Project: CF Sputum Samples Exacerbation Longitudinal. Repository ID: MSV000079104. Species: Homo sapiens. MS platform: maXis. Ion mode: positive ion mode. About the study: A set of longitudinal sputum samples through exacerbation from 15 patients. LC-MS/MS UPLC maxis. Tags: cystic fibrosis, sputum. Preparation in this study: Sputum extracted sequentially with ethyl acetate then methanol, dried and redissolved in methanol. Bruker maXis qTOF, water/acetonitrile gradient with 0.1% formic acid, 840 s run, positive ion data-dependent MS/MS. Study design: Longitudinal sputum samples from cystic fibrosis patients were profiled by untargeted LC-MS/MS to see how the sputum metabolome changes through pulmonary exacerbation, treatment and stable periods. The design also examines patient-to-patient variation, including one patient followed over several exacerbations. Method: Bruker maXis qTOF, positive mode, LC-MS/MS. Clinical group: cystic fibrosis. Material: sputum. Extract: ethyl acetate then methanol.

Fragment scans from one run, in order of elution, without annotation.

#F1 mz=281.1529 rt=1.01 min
m/z | Abund
274.068 | 131
272.903 | 143
249.949 | 122
245.902 | 212
244.918 | 141
238.923 | 118
237.998 | 133
237.875 | 190
230.930 | 143
224.913 | 127
200.893 | 131
198.915 | 127
196.901 | 159
194.949 | 149
194.908 | 153
193.064 | 137
192.959 | 122
188.954 | 122
186.900 | 135
175.945 | 173
167.918 | 177
167.007 | 116
154.019 | 118
153.995 | 125
138.058 | 137
136.077 | 1000
134.943 | 190
132.958 | 137
131.066 | 137
129.105 | 127
121.994 | 120
119.050 | 496
118.064 | 194
110.074 | 116
98.060 | 153
91.055 | 231

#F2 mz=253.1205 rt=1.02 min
m/z | Abund
239.937 | 201
236.949 | 258
235.937 | 122
234.946 | 386
230.932 | 159
223.932 | 153
218.934 | 127
216.932 | 207
203.942 | 142
200.952 | 155
200.928 | 166
199.918 | 127
198.922 | 280
195.920 | 131
194.949 | 129
183.912 | 231
168.926 | 124
168.061 | 144
165.902 | 122
164.964 | 172
158.924 | 164
154.952 | 166
153.977 | 138
141.120 | 159
133.978 | 131
131.091 | 131
130.996 | 148
129.103 | 249
125.938 | 157
124.060 | 151
120.082 | 1000
110.074 | 231
104.062 | 159
103.055 | 127
98.065 | 142
91.059 | 159

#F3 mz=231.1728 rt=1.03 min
m/z | Abund
226.057 | 616
211.106 | 500
208.939 | 509
202.940 | 518
200.938 | 581
194.914 | 625
186.911 | 562
185.930 | 491
184.943 | 786
183.019 | 482
179.978 | 804
176.958 | 544
174.957 | 544
174.126 | 491
170.963 | 536
168.924 | 938
164.916 | 634
160.914 | 1000
159.034 | 527
156.958 | 607
152.065 | 562
150.913 | 536
149.049 | 500
147.926 | 500
139.019 | 500
134.947 | 589
132.111 | 750
131.997 | 581
128.026 | 482
122.915 | 536
115.973 | 581
110.079 | 509
110.022 | 527
106.038 | 616
98.998 | 554
97.956 | 589

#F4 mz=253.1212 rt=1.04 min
m/z | Abund
239.939 | 114
236.954 | 244
234.952 | 139
229.907 | 99
218.943 | 123
216.932 | 180
213.013 | 94
212.941 | 91
212.033 | 85
198.922 | 94
196.918 | 84
184.970 | 107
183.908 | 152
182.986 | 87
180.917 | 88
168.973 | 87
167.919 | 82
166.087 | 104
148.047 | 91
147.986 | 85
139.091 | 99
134.940 | 102
132.082 | 108
131.048 | 111
127.031 | 98
121.082 | 146
120.082 | 1000
114.950 | 84
109.995 | 91
103.056 | 200
99.961 | 94
99.096 | 85
98.979 | 102
97.065 | 85
97.034 | 87
91.116 | 84

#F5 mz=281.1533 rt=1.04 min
m/z | Abund
269.923 | 170
264.920 | 115
263.097 | 110
250.941 | 113
248.941 | 212
245.904 | 110
242.935 | 138
242.904 | 124
240.939 | 154
238.950 | 110
238.040 | 126
236.892 | 117
227.887 | 104
219.083 | 103
218.948 | 112
210.942 | 110
203.915 | 253
200.889 | 202
172.086 | 115
158.929 | 106
157.107 | 113
157.066 | 225
153.031 | 108
152.898 | 113
140.916 | 108
138.124 | 108
137.081 | 122
136.076 | 1000
129.100 | 234
123.040 | 117
122.021 | 104
120.082 | 112
120.050 | 106
119.053 | 265
92.060 | 117
84.082 | 156

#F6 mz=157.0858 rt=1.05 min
m/z | Abund
154.947 | 271
144.983 | 314
143.982 | 314
143.864 | 65
142.983 | 336
139.949 | 231
138.952 | 227
134.943 | 1000
133.983 | 603
126.965 | 271
125.970 | 253
124.975 | 546
122.950 | 83
120.942 | 153
118.921 | 253
117.927 | 236
116.932 | 629
115.970 | 760
112.924 | 240
106.964 | 314
99.953 | 292
97.991 | 227
88.950 | 341

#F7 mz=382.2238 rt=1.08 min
m/z | Abund
374.249 | 379
363.209 | 212
344.370 | 212
340.900 | 215
337.893 | 215
337.016 | 246
331.214 | 389
321.166 | 249
316.183 | 212
313.209 | 324
312.913 | 249
312.049 | 215
308.914 | 249
308.683 | 222
281.001 | 218
276.890 | 212
269.040 | 263
265.909 | 239
263.119 | 256
257.836 | 242
256.132 | 229
240.127 | 222
237.136 | 222
228.139 | 218
222.885 | 229
204.140 | 365
186.128 | 355
181.163 | 215
172.111 | 389
170.096 | 396
150.095 | 256
145.060 | 273
141.070 | 212
130.092 | 242
129.103 | 1000
114.062 | 393

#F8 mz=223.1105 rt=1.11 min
m/z | Abund
210.947 | 85
208.935 | 98
195.915 | 109
192.089 | 116
173.982 | 121
171.961 | 85
170.965 | 109
169.894 | 78
158.971 | 101
154.964 | 85
154.012 | 109
152.956 | 142
148.083 | 98
146.020 | 91
145.955 | 93
143.997 | 77
138.934 | 100
136.945 | 80
136.073 | 93
135.938 | 78
134.989 | 83
134.943 | 250
131.048 | 95
128.992 | 118
125.069 | 85
122.948 | 121
121.088 | 80
120.082 | 1000
116.932 | 78
109.991 | 126
103.055 | 252
102.047 | 100
101.953 | 203
97.989 | 116
94.056 | 80
93.071 | 105

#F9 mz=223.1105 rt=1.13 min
m/z | Abund
221.071 | 57
214.952 | 56
199.929 | 142
198.937 | 89
184.976 | 53
183.943 | 97
181.916 | 90
180.946 | 65
180.061 | 63
176.984 | 56
173.001 | 64
172.967 | 54
164.982 | 67
153.060 | 65
152.955 | 135
149.061 | 63
145.917 | 83
143.995 | 61
143.077 | 53
140.959 | 67
138.968 | 73
134.943 | 129
130.954 | 68
129.100 | 64
123.058 | 54
121.086 | 168
120.994 | 88
120.082 | 1000
116.932 | 65
111.970 | 55
110.974 | 66
110.035 | 64
107.051 | 58
103.056 | 119
101.952 | 78
91.058 | 55

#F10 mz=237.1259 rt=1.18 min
m/z | Abund
221.029 | 214
220.151 | 228
218.941 | 554
214.946 | 249
210.929 | 225
208.929 | 183
206.133 | 228
200.930 | 291
195.850 | 194
193.911 | 208
188.055 | 225
185.968 | 277
183.911 | 194
182.927 | 287
180.149 | 190
176.979 | 194
173.929 | 246
168.927 | 197
165.911 | 187
162.004 | 214
152.957 | 260
149.039 | 256
148.079 | 208
145.900 | 190
142.102 | 291
128.037 | 232
125.002 | 204
124.007 | 208
123.058 | 211
120.082 | 1000
111.030 | 204
110.073 | 315
109.997 | 218
106.073 | 221
102.049 | 197
101.949 | 242

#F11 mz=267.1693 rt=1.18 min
m/z | Abund
264.085 | 399
253.086 | 471
252.934 | 438
248.939 | 464
239.941 | 477
237.083 | 418
234.154 | 824
224.949 | 497
216.970 | 392
216.137 | 497
216.045 | 503
214.920 | 444
210.055 | 444
203.919 | 386
199.104 | 464
196.117 | 392
185.171 | 830
183.099 | 418
181.056 | 386
173.130 | 582
172.078 | 392
171.118 | 399
162.943 | 386
158.052 | 386
152.956 | 974
147.113 | 654
143.120 | 386
135.116 | 797
134.941 | 497
128.990 | 405
128.107 | 1000
115.089 | 392
112.050 | 418
105.067 | 503
101.109 | 373
100.075 | 392

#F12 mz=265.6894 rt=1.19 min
m/z | Abund
246.934 | 470
243.174 | 475
237.939 | 346
235.148 | 376
234.146 | 490
232.091 | 322
231.878 | 302
221.101 | 470
220.934 | 297
218.977 | 322
216.132 | 327
216.109 | 356
204.002 | 302
198.966 | 371
185.981 | 376
185.063 | 307
181.134 | 317
180.946 | 426
173.131 | 634
170.963 | 396
167.947 | 337
166.915 | 317
152.953 | 441
148.057 | 327
147.113 | 401
142.079 | 317
141.101 | 436
134.944 | 307
130.087 | 346
129.101 | 1000
123.058 | 302
122.080 | 361
111.089 | 346
111.085 | 312
111.058 | 307
110.070 | 401

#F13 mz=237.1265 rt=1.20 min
m/z | Abund
234.937 | 111
218.940 | 165
206.874 | 82
201.928 | 169
200.929 | 181
198.936 | 105
195.079 | 82
190.091 | 94
185.908 | 89
183.914 | 82
176.910 | 90
169.911 | 84
167.041 | 86
165.074 | 92
162.971 | 110
160.912 | 82
149.054 | 90
146.996 | 95
141.918 | 89
140.980 | 95
139.973 | 100
138.967 | 103
136.931 | 94
134.939 | 90
132.902 | 87
131.050 | 95
130.088 | 90
129.101 | 103
122.972 | 82
121.086 | 98
120.082 | 1000
116.069 | 81
113.996 | 82
112.090 | 82
110.068 | 81
99.993 | 98

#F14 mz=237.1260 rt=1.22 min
m/z | Abund
222.942 | 142
218.936 | 241
217.931 | 145
217.082 | 171
213.923 | 137
200.951 | 292
200.927 | 178
197.047 | 154
183.919 | 176
172.957 | 147
170.960 | 145
168.928 | 299
166.082 | 157
152.935 | 159
151.094 | 188
151.021 | 166
147.953 | 137
144.945 | 186
139.980 | 145
134.941 | 460
131.054 | 152
124.005 | 140
121.095 | 173
121.089 | 152
121.064 | 137
120.924 | 147
120.081 | 1000
111.056 | 135
110.073 | 140
105.069 | 159
104.062 | 173
103.054 | 135
102.047 | 169
98.973 | 164
97.993 | 149
84.964 | 154

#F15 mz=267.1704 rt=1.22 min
m/z | Abund
259.154 | 233
255.966 | 226
254.923 | 261
240.161 | 223
234.149 | 385
232.965 | 265
232.934 | 459
230.928 | 223
216.140 | 226
213.922 | 240
204.135 | 244
203.919 | 219
198.957 | 247
196.092 | 276
193.783 | 212
187.897 | 219
185.905 | 230
185.169 | 219
183.048 | 226
182.104 | 230
173.133 | 216
164.075 | 265
159.997 | 265
159.117 | 212
150.003 | 233
147.113 | 643
136.080 | 226
133.097 | 258
130.088 | 332
129.103 | 1000
120.082 | 325
113.093 | 216
113.073 | 247
112.926 | 233
110.074 | 565
101.951 | 244

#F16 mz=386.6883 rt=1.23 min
m/z | Abund
385.171 | 625
358.284 | 644
353.880 | 625
352.875 | 990
351.125 | 596
346.908 | 596
344.215 | 981
343.208 | 894
336.129 | 654
332.940 | 673
332.857 | 942
326.116 | 654
324.906 | 692
317.139 | 760
316.031 | 808
313.211 | 615
307.063 | 664
305.882 | 827
301.126 | 760
296.889 | 606
292.894 | 606
280.764 | 644
276.062 | 711
274.213 | 596
252.081 | 596
215.146 | 1000
213.100 | 606
205.095 | 673
203.145 | 615
193.102 | 615
187.068 | 865
172.112 | 692
153.112 | 769
136.063 | 615
129.102 | 1000
112.050 | 615

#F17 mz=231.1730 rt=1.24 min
m/z | Abund
224.105 | 469
209.937 | 513
204.947 | 530
200.953 | 443
192.959 | 469
191.945 | 530
186.937 | 1000
178.994 | 443
175.044 | 452
173.934 | 748
170.056 | 443
164.928 | 548
162.981 | 522
162.040 | 435
162.011 | 452
160.915 | 557
158.928 | 522
155.118 | 591
154.947 | 574
152.952 | 435
148.915 | 461
142.967 | 478
142.932 | 496
142.036 | 461
141.108 | 478
140.091 | 443
134.947 | 713
130.909 | 496
120.943 | 487
119.049 | 600
119.027 | 557
118.918 | 557
116.933 | 496
108.960 | 504
105.998 | 496
103.059 | 496

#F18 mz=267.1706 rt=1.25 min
m/z | Abund
257.935 | 268
253.148 | 246
248.942 | 384
238.145 | 272
234.145 | 420
228.109 | 228
226.117 | 268
216.104 | 362
215.104 | 221
214.929 | 221
214.054 | 235
211.127 | 243
209.087 | 232
200.084 | 228
199.077 | 286
198.958 | 402
198.093 | 264
196.106 | 243
196.056 | 228
185.060 | 225
182.957 | 243
181.900 | 243
180.117 | 232
173.130 | 761
159.079 | 225
147.113 | 438
131.085 | 225
130.087 | 471
129.104 | 1000
120.081 | 638
115.085 | 217
115.012 | 243
113.034 | 217
112.089 | 235
112.075 | 254
96.045 | 217

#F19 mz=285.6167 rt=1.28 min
m/z | Abund
281.134 | 515
280.944 | 599
279.151 | 773
272.128 | 508
269.929 | 492
269.896 | 576
267.180 | 583
262.947 | 568
261.916 | 591
250.068 | 523
243.901 | 485
242.941 | 530
237.028 | 568
225.109 | 583
222.101 | 485
216.115 | 477
215.119 | 530
213.074 | 538
212.085 | 508
209.960 | 583
208.101 | 576
201.943 | 576
198.956 | 477
194.929 | 576
194.035 | 492
186.011 | 515
155.006 | 485
145.062 | 530
136.064 | 485
130.093 | 477
129.103 | 773
123.025 | 538
112.053 | 636
110.074 | 1000
105.069 | 530
102.056 | 545

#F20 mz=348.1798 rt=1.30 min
m/z | Abund
288.138 | 456
284.880 | 443
275.847 | 591
260.925 | 423
247.157 | 436
242.904 | 423
240.050 | 416
235.862 | 443
233.904 | 396
231.936 | 409
224.862 | 396
220.098 | 483
216.897 | 456
214.926 | 490
212.076 | 429
201.076 | 490
194.904 | 443
189.086 | 658
185.914 | 611
178.138 | 403
174.131 | 396
173.955 | 403
173.137 | 416
171.076 | 416
155.926 | 463
153.001 | 470
146.073 | 389
144.068 | 1000
138.021 | 389
136.038 | 396
132.109 | 490
129.106 | 470
129.068 | 456
127.053 | 497
126.058 | 758
117.053 | 423

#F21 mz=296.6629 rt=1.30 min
m/z | Abund
288.895 | 304
278.158 | 397
277.142 | 318
265.102 | 299
260.914 | 561
260.113 | 327
258.914 | 285
253.118 | 519
243.115 | 313
236.128 | 351
235.111 | 299
232.931 | 416
231.954 | 308
229.069 | 542
223.104 | 285
223.084 | 299
215.925 | 355
214.918 | 318
194.069 | 360
192.042 | 308
191.067 | 290
191.047 | 294
185.054 | 285
184.124 | 285
183.110 | 294
174.123 | 290
170.924 | 323
156.074 | 481
147.114 | 1000
136.087 | 280
130.068 | 280
129.105 | 514
129.064 | 294
104.052 | 355
102.058 | 285
99.010 | 313

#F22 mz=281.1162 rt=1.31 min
m/z | Abund
268.913 | 99
260.990 | 94
252.059 | 100
237.870 | 95
235.108 | 99
234.908 | 95
231.927 | 230
221.920 | 128
214.920 | 155
213.935 | 99
205.106 | 118
203.912 | 108
188.973 | 99
184.957 | 112
183.078 | 128
175.089 | 102
167.906 | 95
166.086 | 92
165.097 | 92
160.970 | 91
151.954 | 108
151.087 | 92
145.064 | 104
144.081 | 100
143.008 | 105
141.068 | 97
139.999 | 102
136.077 | 244
134.940 | 115
129.105 | 105
121.086 | 95
120.082 | 1000
118.067 | 97
118.044 | 102
103.055 | 202
91.056 | 104

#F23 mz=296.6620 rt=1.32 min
m/z | Abund
280.918 | 310
279.153 | 384
278.155 | 901
267.092 | 335
260.893 | 369
253.077 | 340
250.940 | 458
249.081 | 355
240.047 | 350
238.136 | 325
236.954 | 335
235.122 | 310
234.154 | 522
232.925 | 320
230.118 | 345
224.895 | 424
224.117 | 305
215.200 | 369
212.143 | 335
208.072 | 355
205.043 | 424
203.138 | 340
194.038 | 384
193.080 | 335
191.926 | 325
185.055 | 325
183.115 | 547
157.061 | 542
153.021 | 320
147.114 | 1000
138.094 | 478
138.070 | 310
130.087 | 862
129.101 | 512
129.073 | 320
115.056 | 350

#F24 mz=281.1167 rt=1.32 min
m/z | Abund
278.934 | 166
269.924 | 115
260.918 | 137
254.918 | 113
239.942 | 137
231.930 | 113
218.092 | 164
209.931 | 128
205.922 | 113
203.141 | 143
201.082 | 126
201.062 | 111
200.076 | 126
198.084 | 115
196.887 | 145
188.077 | 109
186.927 | 137
185.924 | 111
183.949 | 128
182.067 | 197
166.084 | 109
156.042 | 122
152.143 | 122
136.078 | 233
132.086 | 109
127.089 | 118
125.936 | 113
120.081 | 1000
120.024 | 147
119.050 | 115
116.074 | 115
115.981 | 111
104.060 | 116
103.055 | 128
102.055 | 109
101.949 | 134

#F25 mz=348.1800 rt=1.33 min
m/z | Abund
334.962 | 538
330.978 | 496
305.893 | 555
299.046 | 487
290.906 | 613
282.905 | 664
278.933 | 571
275.067 | 605
260.945 | 622
251.919 | 521
245.954 | 521
240.025 | 487
230.916 | 798
228.121 | 513
226.117 | 538
223.146 | 790
223.078 | 597
198.031 | 630
197.142 | 756
170.066 | 622
167.996 | 588
164.037 | 521
162.075 | 563
156.076 | 513
150.066 | 487
144.067 | 798
143.117 | 924
136.076 | 924
135.948 | 496
132.101 | 563
130.073 | 723
129.104 | 1000
129.069 | 849
126.055 | 815
126.003 | 546
119.051 | 975

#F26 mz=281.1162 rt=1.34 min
m/z | Abund
269.915 | 90
248.937 | 69
241.925 | 86
234.955 | 72
230.929 | 87
219.057 | 74
218.930 | 74
206.884 | 84
201.977 | 75
200.073 | 128
190.946 | 78
188.070 | 75
183.911 | 79
179.042 | 78
172.072 | 86
167.017 | 74
166.091 | 91
165.074 | 84
164.969 | 72
155.019 | 75
152.964 | 70
146.935 | 86
146.062 | 158
145.066 | 97
140.004 | 69
138.955 | 88
131.050 | 74
129.073 | 149
120.082 | 1000
119.050 | 72
113.992 | 73
110.069 | 68
107.049 | 68
103.054 | 258
102.057 | 69
92.057 | 78

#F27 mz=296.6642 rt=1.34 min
m/z | Abund
281.902 | 310
281.124 | 292
278.899 | 287
278.155 | 472
262.916 | 352
261.041 | 301
260.911 | 338
251.916 | 333
240.096 | 329
232.931 | 324
219.118 | 306
217.140 | 495
216.891 | 329
215.031 | 287
212.067 | 282
211.111 | 472
209.119 | 343
186.128 | 296
185.922 | 454
182.129 | 347
181.061 | 292
176.083 | 306
173.131 | 852
170.955 | 278
169.097 | 292
157.065 | 301
149.114 | 292
147.114 | 731
144.031 | 287
142.105 | 292
131.025 | 292
130.087 | 1000
129.105 | 657
129.046 | 352
104.054 | 310
103.080 | 282

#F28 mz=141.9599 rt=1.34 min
m/z | Abund
139.012 | 449
132.091 | 202
130.065 | 440
124.014 | 385
117.060 | 542
116.054 | 404
115.053 | 1000
104.949 | 431
101.959 | 395
97.967 | 477
90.042 | 514

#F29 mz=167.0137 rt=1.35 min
m/z | Abund
164.976 | 507
164.959 | 449
163.920 | 384
157.954 | 420
156.032 | 427
153.945 | 370
152.954 | 406
145.986 | 522
143.983 | 855
142.031 | 232
135.977 | 1000
135.943 | 246
133.982 | 551
133.964 | 239
132.084 | 319
130.065 | 341
128.020 | 493
126.164 | 159
125.985 | 427
125.970 | 551
122.948 | 348
122.021 | 319
121.088 | 609
120.950 | 420
120.079 | 464
116.969 | 427
113.095 | 159
113.025 | 391
109.989 | 275
107.996 | 529
105.063 | 478
103.051 | 384
102.968 | 319
100.995 | 391
89.950 | 486
87.018 | 471

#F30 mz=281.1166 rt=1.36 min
m/z | Abund
269.933 | 101
260.921 | 121
237.933 | 102
236.988 | 99
232.955 | 97
230.932 | 294
228.922 | 117
226.929 | 105
215.887 | 109
209.101 | 115
206.903 | 99
206.877 | 113
203.025 | 117
202.963 | 121
196.056 | 158
191.940 | 102
188.074 | 102
182.063 | 422
176.090 | 172
175.089 | 104
172.081 | 165
166.088 | 198
149.063 | 233
146.059 | 252
145.072 | 99
144.085 | 179
136.077 | 187
130.065 | 133
129.104 | 118
121.085 | 358
120.082 | 1000
119.051 | 102
118.072 | 105
115.091 | 112
112.050 | 109
107.049 | 145

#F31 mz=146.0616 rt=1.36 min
m/z | Abund
144.083 | 545
142.984 | 528
142.055 | 390
138.951 | 374
135.983 | 195
134.942 | 813
133.978 | 504
128.064 | 561
125.970 | 455
124.972 | 1000
124.016 | 293
119.064 | 431
118.062 | 447
117.064 | 431
116.931 | 772
116.060 | 415
115.971 | 715
106.963 | 488
104.066 | 480
91.054 | 634
89.952 | 585
88.952 | 545

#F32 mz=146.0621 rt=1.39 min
m/z | Abund
144.078 | 202
143.063 | 478
138.952 | 366
136.978 | 209
134.943 | 784
133.982 | 880
130.948 | 388
128.055 | 336
118.059 | 381
117.058 | 716
116.935 | 440
115.973 | 410
115.059 | 1000
107.917 | 90
106.964 | 358
98.961 | 455
97.960 | 485
91.058 | 537
88.955 | 448

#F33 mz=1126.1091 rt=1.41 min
m/z | Abund
1091.889 | 43
1005.595 | 15
957.298 | 48
946.253 | 19
946.044 | 26
945.037 | 42
945.008 | 25
944.997 | 36
943.980 | 28
941.758 | 53
932.856 | 52
924.082 | 30
924.025 | 28
923.043 | 56
922.999 | 79
922.086 | 22
922.015 | 110
902.688 | 34
634.443 | 69
565.058 | 37
441.127 | 37
244.066 | 29
209.076 | 32
207.135 | 68
207.110 | 43
206.099 | 224
205.099 | 1000
203.057 | 81
196.954 | 49
189.083 | 94
188.072 | 464
144.081 | 35
132.080 | 53

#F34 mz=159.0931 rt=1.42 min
m/z | Abund
152.959 | 267
143.980 | 105
143.952 | 99
142.989 | 330
138.951 | 220
133.979 | 649
132.078 | 335
130.068 | 513
124.975 | 932
119.066 | 141
118.964 | 314
118.921 | 204
118.063 | 79
117.968 | 340
117.060 | 304
116.931 | 1000
116.887 | 58
116.050 | 340
115.968 | 89
115.056 | 508
110.942 | 115
107.006 | 89
106.968 | 304
103.056 | 597
98.979 | 246
98.959 | 372
97.960 | 314
93.055 | 251

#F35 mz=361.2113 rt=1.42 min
m/z | Abund
350.044 | 420
338.902 | 636
330.895 | 413
329.893 | 427
321.903 | 615
320.394 | 461
318.909 | 671
306.889 | 406
302.890 | 657
300.915 | 552
299.901 | 503
297.894 | 476
292.914 | 602
290.901 | 420
284.882 | 615
280.857 | 482
274.903 | 602
269.111 | 427
267.926 | 427
267.216 | 524
264.914 | 420
261.920 | 406
245.875 | 469
242.146 | 469
230.964 | 427
230.934 | 1000
222.104 | 413
205.836 | 427
195.908 | 434
192.889 | 448
190.133 | 461
159.077 | 413
140.067 | 455
132.086 | 406
119.083 | 510
107.051 | 448

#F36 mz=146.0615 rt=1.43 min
m/z | Abund
143.074 | 156
142.983 | 302
142.062 | 209
134.943 | 284
134.077 | 80
133.979 | 676
133.909 | 236
125.981 | 284
124.975 | 284
118.064 | 769
118.011 | 71
117.057 | 1000
116.934 | 302
115.972 | 338
115.052 | 529
106.966 | 569
106.008 | 227
104.009 | 222
101.887 | 124

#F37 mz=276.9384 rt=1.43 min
m/z | Abund
258.101 | 355
257.951 | 440
255.887 | 380
252.962 | 392
239.931 | 434
234.952 | 410
231.925 | 361
231.064 | 331
231.006 | 398
230.927 | 398
230.064 | 385
223.994 | 337
219.947 | 385
216.888 | 367
212.928 | 410
206.019 | 355
205.911 | 380
202.031 | 367
200.022 | 367
198.933 | 566
195.917 | 385
195.085 | 349
189.943 | 361
183.919 | 331
170.965 | 380
162.942 | 566
158.929 | 596
152.954 | 1000
151.072 | 331
149.061 | 343
143.041 | 385
136.078 | 331
134.944 | 976
118.067 | 458
103.054 | 361
91.053 | 392

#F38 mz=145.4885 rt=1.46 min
m/z | Abund
143.988 | 299
143.072 | 426
142.987 | 1000
142.029 | 223
134.947 | 187
134.001 | 235
133.981 | 781
129.066 | 255
126.969 | 231
126.056 | 255
125.978 | 307
124.974 | 773
124.049 | 195
124.018 | 219
121.966 | 283
119.839 | 163
119.079 | 227
118.066 | 434
117.073 | 191
117.059 | 406
116.965 | 203
116.937 | 275
116.060 | 195
115.969 | 657
115.059 | 203
110.972 | 187
110.945 | 295
106.964 | 231
106.007 | 315
104.009 | 223
102.956 | 215
98.955 | 251
97.991 | 287
97.958 | 347
91.054 | 211
88.956 | 183

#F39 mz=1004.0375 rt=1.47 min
m/z | Abund
964.671 | 224
949.126 | 115
946.828 | 61
946.773 | 115
945.003 | 267
944.778 | 103
944.191 | 358
944.006 | 1000
942.833 | 73
942.540 | 194
906.614 | 236
892.212 | 212
833.900 | 127
820.808 | 170
742.046 | 255
731.942 | 309
721.679 | 291
720.225 | 527
686.318 | 291
616.827 | 442
518.500 | 103
516.884 | 182
516.449 | 151
516.341 | 73
445.078 | 406
362.864 | 267
249.066 | 455

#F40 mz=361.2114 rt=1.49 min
m/z | Abund
351.699 | 486
347.398 | 472
340.919 | 563
339.388 | 465
329.886 | 768
320.907 | 1000
316.888 | 430
313.884 | 451
304.012 | 430
299.914 | 528
293.875 | 479
290.901 | 789
283.133 | 887
264.885 | 514
260.935 | 591
259.933 | 451
255.006 | 493
254.932 | 479
233.956 | 423
232.931 | 507
231.124 | 486
229.059 | 416
214.052 | 556
213.124 | 500
197.122 | 437
196.078 | 423
195.113 | 437
195.076 | 535
192.086 | 479
188.017 | 423
177.096 | 591
171.119 | 423
159.082 | 563
150.049 | 416
136.080 | 437
120.087 | 542
